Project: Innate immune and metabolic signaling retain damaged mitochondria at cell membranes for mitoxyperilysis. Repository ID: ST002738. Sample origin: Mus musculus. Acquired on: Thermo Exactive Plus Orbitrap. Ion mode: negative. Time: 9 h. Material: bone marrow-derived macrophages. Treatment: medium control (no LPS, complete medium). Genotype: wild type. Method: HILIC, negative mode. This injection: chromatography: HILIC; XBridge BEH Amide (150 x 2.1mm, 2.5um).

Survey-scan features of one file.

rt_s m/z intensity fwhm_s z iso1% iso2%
478 121.0296 7.7e5 76 - - -
478 125.8993 2.4e5 67 - - -
478 233.0276 1.8e5 89 - - -
478 158.8709 1.3e5 44 - - -
478 375.0304 6.1e4 27 1 25 -
478 160.8679 5.6e4 44 - - -
478 173.0454 4.3e4 54 - - -
478 176.0353 4.3e4 37 - - -
478 248.0799 3.6e4 20 - - -
478 91.6326 2.7e4 15 - - -
480 215.0514 4.8e5 79 1 12 -
480 134.8661 1.7e5 20 - - -
480 127.8974 1.5e5 79 - - -
480 71.0498 1.3e5 25 - - -
480 729.0892 1.2e5 15 1 45 -
480 438.0263 1.1e5 22 - - -
480 94.9949 7.7e4 20 - - -
480 117.0443 5.1e4 27 - - -
480 765.1620 4.7e4 15 1 38 -
480 69.0341 3.8e4 22 - - -
480 217.1080 3.8e4 12 - - -
480 162.8663 3.6e4 25 - - -
480 137.9667 3.3e4 59 - - -
480 191.1077 3.3e4 86 - - -
480 452.9743 3.2e4 25 - - -
480 358.2426 3.0e4 15 - - -
480 183.9999 2.8e4 34 - - -
483 411.0075 7.8e5 17 1 17 32
483 177.0324 5.5e5 10 - - -
483 179.0295 1.7e5 10 - - -
483 79.9560 4.5e4 17 - - -
483 352.0414 4.2e4 12 - - -
483 271.2275 4.1e4 44 - - -
483 426.9812 4.0e4 15 - - -
483 204.0301 3.5e4 29 - - -
483 448.0739 3.3e4 15 - - -
483 112.9993 3.2e4 89 - - -
483 468.9661 3.1e4 22 - - -
483 470.9626 3.0e4 12 - - -
485 447.0786 1.7e5 20 1 26 43
485 160.0404 1.2e5 47 - - -
485 213.0556 8.9e4 81 1 15 -
485 122.0329 4.1e4 56 - - -
485 182.0459 4.0e4 39 - - -
485 152.0023 2.8e4 103 - - -
485 234.0310 2.7e4 64 - - -
488 123.9021 9.0e5 94 - - -
488 116.0435 6.4e5 27 - - -
488 125.9002 4.6e5 69 - - -
488 71.0135 1.3e5 29 - - -
488 146.0248 9.5e4 39 - - -
488 289.0869 8.5e4 212 - - -
488 188.9516 5.6e4 10 - - -
488 371.0595 4.4e4 29 - - -
488 197.0607 3.9e4 66 - - -
490 775.5544 5.8e4 32 1 56 -
490 745.5047 4.1e4 27 1 45 -
492 747.5203 6.7e5 17 1 39 9
495 159.0299 6.6e4 42 - - -
495 719.4894 4.6e4 15 1 61 -
495 153.0323 3.3e4 22 - - -
495 623.1187 2.8e4 15 1 49 -
497 482.2944 6.8e4 12 - - -
497 721.5055 6.8e4 15 1 32 -
500 171.8322 6.8e4 12 - - -
500 211.0975 3.7e4 138 - - -
500 693.4740 3.1e4 12 - - -
502 261.0224 9.5e4 20 1 11 -
505 231.1236 5.0e4 25 - - -
505 62.9849 2.9e4 35 - - -
505 406.2552 2.7e4 37 - - -
507 169.8339 3.0e5 42 - - -
507 243.0459 5.0e4 32 - - -
507 173.8290 3.6e4 25 - - -
510 167.8367 3.1e5 42 - - -
510 176.0387 1.4e5 35 - - -
510 571.1663 1.2e5 10 - - -
510 171.8319 9.6e4 44 - - -
510 261.0071 5.1e4 32 - - -
510 370.2785 4.3e4 27 - - -
510 501.2164 3.1e4 12 - - -
512 248.0344 5.2e4 40 - - -
512 451.1706 2.7e4 42 - - -
512 151.0764 2.7e4 15 - - -
515 217.1081 7.9e4 15 - - -
515 127.0401 4.4e4 15 - - -
515 149.0608 2.8e4 30 - - -
517 279.0039 4.7e4 96 - - -
517 156.0489 3.0e4 7 - - -
520 125.0244 3.0e5 25 - - -
520 349.1060 1.4e5 37 1 19 -
520 163.0401 8.1e4 12 - - -
520 367.2440 3.0e4 76 - - -
522 145.0871 1.0e5 32 - - -
522 242.1760 8.5e4 25 - - -
522 173.1183 7.2e4 25 - - -
522 286.1845 3.3e4 25 - - -
522 696.4652 2.9e4 27 - - -
525 277.0069 6.5e4 103 - - -
525 740.5025 6.3e4 62 - - -
525 137.9866 4.7e4 88 - - -
525 185.0456 2.9e4 37 - - -
527 319.0757 2.7e5 10 - - -
527 241.0304 1.2e5 106 - - -
527 317.0600 6.5e4 10 - - -
527 325.1292 6.1e4 25 - - -
527 501.3368 3.4e4 10 - - -
530 300.0394 9.4e4 69 - - -
530 284.2228 6.2e4 15 - - -
530 243.0272 4.8e4 108 - - -
532 258.1530 6.0e4 30 - - -
532 228.1605 3.1e4 12 - - -
534 136.8631 6.6e5 52 - - -
534 301.1655 1.7e5 17 1 15 -
534 712.4717 7.3e4 35 - - -
534 124.9914 4.5e4 27 - - -
537 284.0554 3.6e4 30 - - -
537 277.0948 3.0e4 30 - - -
542 70.9457 3.3e5 25 - - -
542 72.9428 2.8e5 25 - - -
542 142.9729 1.4e5 20 - - -
542 140.9759 1.2e5 17 - - -
542 103.0401 1.0e5 20 - - -
542 87.9725 1.0e5 17 - - -
542 89.9696 6.2e4 20 - - -
542 195.9761 5.5e4 25 - - -
542 766.5200 5.3e4 64 - - -
542 74.9399 4.6e4 30 - - -
542 716.5263 4.6e4 66 - - -
542 193.9790 4.1e4 30 - - -
542 844.6489 3.5e4 22 1 69 -
544 221.8524 4.7e5 20 - - -
544 219.8553 4.3e5 20 - - -
544 161.8423 2.7e5 10 - - -
544 159.8452 2.3e5 10 - - -
544 243.8995 1.8e5 30 - - -
544 225.9336 1.8e5 32 - - -
544 201.8892 1.8e5 32 - - -
544 203.8862 1.2e5 20 - - -
544 245.8966 1.2e5 20 - - -
544 223.8494 1.1e5 37 - - -
544 193.8155 1.1e5 40 - - -
544 163.8397 9.9e4 20 - - -
544 479.1477 9.3e4 15 - - -
544 158.8467 9.3e4 10 - - -
544 215.0328 8.6e4 108 - - -
544 141.8681 6.6e4 20 - - -
544 171.8319 5.4e4 44 - - -
544 166.8331 5.3e4 10 - - -
544 263.0782 4.9e4 20 - - -
544 227.9307 4.9e4 35 - - -
544 165.9125 4.6e4 20 - - -
544 144.9699 4.5e4 20 - - -
544 818.6316 4.4e4 22 1 64 -
544 198.8083 4.3e4 37 - - -
544 179.8418 3.5e4 20 - - -
544 186.8835 3.2e4 20 - - -
544 177.8448 3.1e4 35 - - -
544 795.5538 3.1e4 37 1 66 -
544 742.5414 2.9e4 54 - - -
544 217.8599 2.9e4 17 - - -
547 309.0914 9.1e5 20 1 11 -
547 220.0649 7.4e5 10 - - -
547 158.0823 5.8e5 10 - - -
547 71.0135 3.0e5 10 - - -
547 228.0433 2.8e5 10 1 12 33
547 404.1861 2.2e5 10 - - -
547 74.0244 2.1e5 10 - - -
547 275.1035 1.8e5 10 - - -
547 345.0681 1.0e5 22 - - -
547 311.1400 7.6e4 15 - - -
547 237.0913 7.4e4 64 - - -
547 244.1375 5.5e4 25 - - -
547 188.0353 4.5e4 12 - - -
547 340.0804 4.1e4 20 - - -
547 184.8864 3.8e4 25 - - -
547 150.0422 3.2e4 69 - - -
547 143.8651 3.2e4 15 - - -
547 261.1341 2.8e4 25 - - -
547 200.0499 2.7e4 84 - - -
549 734.5367 6.0e5 15 1 50 30
549 172.0980 1.4e5 24 - - -
552 449.1737 2.3e5 10 1 18 -
552 279.0565 2.0e5 20 1 12 -
552 313.1192 4.7e4 39 - - -
552 196.8114 3.5e4 49 - - -
554 327.0671 5.8e4 91 - - -
554 128.9994 2.7e4 30 - - -
557 96.9221 6.1e5 54 - - -
557 230.9499 1.0e5 20 - - -
557 271.0407 7.1e4 66 - - -
557 202.0276 5.8e4 37 - - -
557 232.9469 3.3e4 15 - - -
557 541.1017 3.2e4 67 - - -
559 321.0913 2.8e5 17 1 14 -
559 438.1704 2.7e5 17 1 23 -
559 474.1470 8.6e4 17 - - -
559 247.1183 4.3e4 12 - - -
559 357.0682 4.3e4 22 - - -
559 217.0298 3.3e4 111 - - -
562 249.9779 2.6e5 17 - - -
562 88.0038 2.2e5 10 - - -
562 143.0713 1.7e5 15 - - -
562 255.0875 7.3e4 12 - - -
562 417.2411 6.5e4 41 - - -
562 270.0076 6.2e4 22 - - -
562 199.0070 4.8e4 172 - - -
562 143.0349 4.7e4 81 - - -
562 136.0404 4.3e4 49 - - -
562 145.0142 4.3e4 20 - - -
562 241.9961 4.0e4 27 - - -
562 170.0459 4.0e4 56 - - -
562 138.9707 3.9e4 15 - - -
562 126.9051 3.9e4 76 - - -
562 259.1184 3.3e4 22 - - -
562 159.0411 3.2e4 41 - - -
562 271.1912 2.7e4 10 - - -
564 786.5327 9.3e5 46 - - -
564 131.0714 7.7e5 17 1 5 -
564 117.9287 7.2e5 15 1 5 -
564 101.0244 7.1e5 10 - - -
564 121.0296 6.2e5 69 1 8 -
564 391.0500 6.1e5 10 - - -
564 111.0200 5.9e5 24 - - -
564 835.5364 5.2e5 39 1 49 23
564 861.5546 5.2e5 49 1 49 -
564 732.4844 5.2e5 44 1 40 -
564 201.1132 5.1e5 10 - - -
564 834.5320 4.5e5 37 - - -
564 885.5543 4.2e5 51 1 53 -
564 283.2641 3.9e5 12 - - -
564 187.0976 3.8e5 19 1 9 -
564 758.5017 3.4e5 41 1 41 -
564 396.0872 3.2e5 12 1 17 -
564 810.5324 3.0e5 37 1 47 -
564 155.0018 2.6e5 7 - - -
564 486.1831 2.5e5 10 - - -
564 144.0455 2.4e5 74 - - -
564 87.0450 2.3e5 98 - - -
564 281.0276 2.2e5 12 - - -
564 134.0473 2.2e5 101 - - -
564 157.0506 2.1e5 10 - - -
564 171.0599 2.1e5 7 - - -
564 159.0663 2.0e5 24 - - -
564 228.9444 1.9e5 19 - - -
564 193.0485 1.9e5 7 - - -
564 119.0170 1.7e5 7 - - -
564 96.9601 1.7e5 12 - - -
564 883.5386 1.6e5 34 1 56 -
564 118.9269 1.6e5 15 - - -
564 114.9341 1.6e5 15 - - -
564 152.9959 1.5e5 27 - - -
564 169.0870 1.5e5 10 - - -
564 619.2907 1.5e5 37 - - -
564 133.0506 1.5e5 19 - - -
564 158.0611 1.4e5 10 - - -
564 137.0244 1.4e5 24 - - -
564 165.0557 1.4e5 15 - - -
564 99.0451 1.3e5 15 - - -
564 833.5213 1.3e5 34 - - -
564 645.4514 1.3e5 37 1 40 -
564 325.1842 1.3e5 128 - - -
564 673.4844 1.2e5 49 1 40 -
564 784.5171 1.2e5 34 1 45 -
564 808.5159 1.2e5 34 - - -
564 807.5056 1.2e5 49 - - -
564 171.0663 1.1e5 19 - - -
564 857.5233 9.6e4 41 1 49 -
564 165.0194 9.5e4 27 - - -
564 241.0827 9.3e4 10 - - -
564 859.5394 9.3e4 34 1 46 -
564 185.0820 9.1e4 106 - - -
564 746.4995 9.0e4 34 1 52 -
564 311.1685 8.9e4 150 - - -
564 208.9598 8.8e4 15 - - -
564 199.0975 8.5e4 32 - - -
564 158.9391 8.5e4 32 - - -
564 806.5015 8.2e4 32 - - -
564 128.0354 8.2e4 54 - - -
564 115.0038 8.0e4 17 - - -
564 256.2360 7.9e4 10 - - -
564 706.4692 7.8e4 24 1 39 -
564 249.0777 7.8e4 10 - - -
564 118.9694 7.8e4 10 - - -
564 339.2000 7.6e4 113 - - -
564 172.9986 7.3e4 10 - - -
564 74.0059 6.6e4 12 - - -
564 137.0356 6.5e4 15 - - -
564 149.0608 6.5e4 204 - - -
564 832.5165 6.4e4 29 - - -
564 227.1288 6.4e4 29 - - -
564 245.0429 6.1e4 54 - - -
564 179.0351 6.0e4 54 - - -
564 775.5358 6.0e4 41 - - -
564 127.0401 6.0e4 59 - - -
564 213.9968 5.8e4 15 - - -
564 80.9649 5.1e4 22 - - -
564 155.0714 5.1e4 24 - - -
564 123.0122 5.0e4 17 - - -
564 647.4678 5.0e4 37 - - -
564 671.4669 4.7e4 54 - - -
564 95.0250 4.6e4 12 - - -
564 88.9879 4.6e4 15 - - -
564 164.0354 4.6e4 17 - - -
564 241.0117 4.4e4 32 - - -
564 162.0197 4.4e4 29 - - -
564 791.5575 4.4e4 37 - - -
564 113.0609 4.4e4 111 - - -
564 215.1288 4.3e4 71 - - -
564 213.1132 4.3e4 128 - - -
564 735.5041 4.3e4 51 - - -
564 251.0958 4.3e4 22 - - -
564 301.1209 4.2e4 41 - - -
564 183.0663 4.1e4 29 - - -
564 153.8686 4.1e4 39 - - -
564 116.0354 4.0e4 46 - - -
564 166.0146 4.0e4 17 - - -
564 243.1599 4.0e4 61 - - -
564 202.0469 3.8e4 69 - - -
564 227.0925 3.8e4 24 - - -
564 213.0769 3.8e4 32 - - -
564 239.0924 3.7e4 49 - - -
564 257.1757 3.7e4 19 - - -
564 197.0819 3.4e4 49 - - -
564 208.0284 3.4e4 32 - - -
564 158.0460 3.3e4 24 - - -
564 439.2254 3.2e4 44 - - -
564 297.1529 3.2e4 147 - - -
564 149.0244 3.0e4 116 - - -
564 889.5829 3.0e4 49 - - -
564 865.5767 2.9e4 39 - - -
564 154.0511 2.8e4 22 - - -
566 186.9780 4.1e5 15 - - -
566 173.0819 3.0e5 46 - - -
566 134.0612 2.7e5 19 - - -
566 293.0964 1.7e5 10 - - -
566 188.9751 1.3e5 17 - - -
566 623.4177 9.7e4 10 - - -
566 130.9572 8.1e4 44 - - -
566 201.0768 7.6e4 56 - - -
566 782.5013 6.1e4 39 1 64 -
566 215.0925 5.5e4 177 - - -
566 699.4998 5.4e4 69 - - -
566 772.5170 4.5e4 32 - - -
566 173.0456 4.5e4 54 - - -
566 96.9766 4.3e4 41 - - -
566 229.1080 4.2e4 79 - - -
566 497.1670 3.5e4 15 - - -
566 804.5429 3.5e4 27 - - -
566 617.4200 3.3e4 22 - - -
566 287.0712 3.2e4 199 - - -
566 273.1343 3.0e4 44 - - -
566 256.0939 2.9e4 19 - - -
566 233.1029 2.7e4 34 - - -
569 145.0506 2.4e5 17 - - -
569 241.0721 8.9e4 22 - - -
569 212.8393 6.3e4 32 - - -
569 619.4362 5.6e4 56 1 47 -
569 229.1443 5.2e4 37 - - -
569 214.0276 3.8e4 17 - - -
569 288.0722 3.4e4 69 - - -
571 537.3191 3.8e5 12 1 26 -
571 559.3051 1.4e5 10 - - -
571 210.8423 1.2e5 32 - - -
571 266.8036 9.3e4 32 - - -
571 379.1434 4.0e4 12 - - -
571 297.0857 3.8e4 15 - - -
571 324.1042 3.4e4 17 - - -
571 326.7596 3.2e4 27 - - -
574 557.2893 6.5e5 10 1 32 -
574 535.3036 6.0e5 10 1 23 -
574 288.1273 1.4e5 24 - - -
574 97.0658 7.1e4 15 - - -
574 400.1014 5.6e4 51 - - -
574 175.0013 4.3e4 39 - - -
574 521.2881 4.3e4 10 - - -
574 277.1192 4.2e4 19 - - -
574 208.0615 2.9e4 34 - - -
576 96.9221 6.8e5 47 - - -
576 533.2879 3.5e5 12 1 24 -
576 531.2722 3.3e5 10 1 27 -
576 152.8838 3.3e5 29 - - -
576 138.0561 2.9e5 39 - - -
576 523.3037 1.8e5 10 - - -
576 208.8452 9.3e4 32 - - -
576 147.0299 9.2e4 56 - - -
576 121.9441 8.9e4 56 - - -
576 323.1070 6.2e4 12 - - -
576 809.5210 5.8e4 59 - - -
576 189.1132 4.8e4 29 - - -
576 301.0515 4.2e4 135 - - -
576 275.0354 4.2e4 86 - - -
576 245.1029 4.0e4 39 - - -
576 182.0460 3.6e4 29 - - -
576 346.1175 3.5e4 44 - - -
576 199.0109 3.4e4 24 - - -
576 814.5627 3.2e4 34 - - -
576 375.1662 2.8e4 12 - - -
576 132.9544 2.8e4 49 - - -
579 511.3038 8.4e5 12 1 26 -
